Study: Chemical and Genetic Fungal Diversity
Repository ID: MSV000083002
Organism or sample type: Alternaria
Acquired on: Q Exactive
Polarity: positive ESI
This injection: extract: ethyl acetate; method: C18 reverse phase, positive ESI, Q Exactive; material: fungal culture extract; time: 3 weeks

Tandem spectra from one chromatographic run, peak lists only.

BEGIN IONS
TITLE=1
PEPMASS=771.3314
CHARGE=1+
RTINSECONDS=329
397.1608 100
379.1504 50
323.1607 18
398.1641 14
380.1537 7
END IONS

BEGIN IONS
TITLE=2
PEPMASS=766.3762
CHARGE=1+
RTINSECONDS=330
357.1687 100
375.1791 58
358.1720 16
339.1581 13
376.1826 9
235.0594 4
332.1849 3
END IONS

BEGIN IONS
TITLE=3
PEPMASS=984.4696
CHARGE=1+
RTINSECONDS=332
610.2970 100
611.3002 15
582.3033 13
END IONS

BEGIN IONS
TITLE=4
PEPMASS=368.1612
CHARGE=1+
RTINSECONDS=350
218.0211 100
368.1602 19
200.0106 17
293.2105 13
172.0156 10
219.0244 5
71.0855 5
149.1323 4
294.2139 4
327.1558 4
99.0803 4
81.0698 3
END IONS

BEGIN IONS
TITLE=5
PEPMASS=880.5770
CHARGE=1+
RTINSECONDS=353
318.2994 100
300.2890 21
282.2786 18
319.3028 12
70.0651 4
END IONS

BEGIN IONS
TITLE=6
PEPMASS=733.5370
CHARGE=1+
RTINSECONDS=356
318.2995 100
60.0445 65
300.2891 20
282.2786 18
319.3029 15
301.2924 3
END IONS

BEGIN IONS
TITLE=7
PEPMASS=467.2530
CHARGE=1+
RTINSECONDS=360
330.2054 100
331.2088 12
318.2055 8
425.2648 3
150.0547 3
END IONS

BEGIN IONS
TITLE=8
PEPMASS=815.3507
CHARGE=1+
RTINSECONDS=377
408.1795 100
190.0495 40
172.0389 27
409.1830 14
120.0442 13
219.1376 5
END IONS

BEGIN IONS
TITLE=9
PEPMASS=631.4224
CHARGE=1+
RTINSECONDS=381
335.1884 100
376.2148 25
353.1989 23
281.1418 18
263.1310 9
336.1916 9
317.1779 7
304.1576 4
END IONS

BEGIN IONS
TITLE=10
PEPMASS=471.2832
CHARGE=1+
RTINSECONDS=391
304.1899 100
305.1933 12
316.1897 10
END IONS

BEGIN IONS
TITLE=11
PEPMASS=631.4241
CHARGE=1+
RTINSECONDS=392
335.1885 100
317.1776 40
358.2044 34
353.1991 21
376.2148 10
336.1919 10
595.4020 5
359.2076 4
318.1810 4
END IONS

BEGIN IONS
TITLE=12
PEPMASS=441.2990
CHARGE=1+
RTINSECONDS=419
441.3032 100
69.0698 60
95.0854 58
81.0698 56
423.2898 49
121.1009 40
167.0789 40
107.0853 38
109.1010 34
83.0853 34
306.2786 30
93.0697 27
123.1165 25
149.1323 24
END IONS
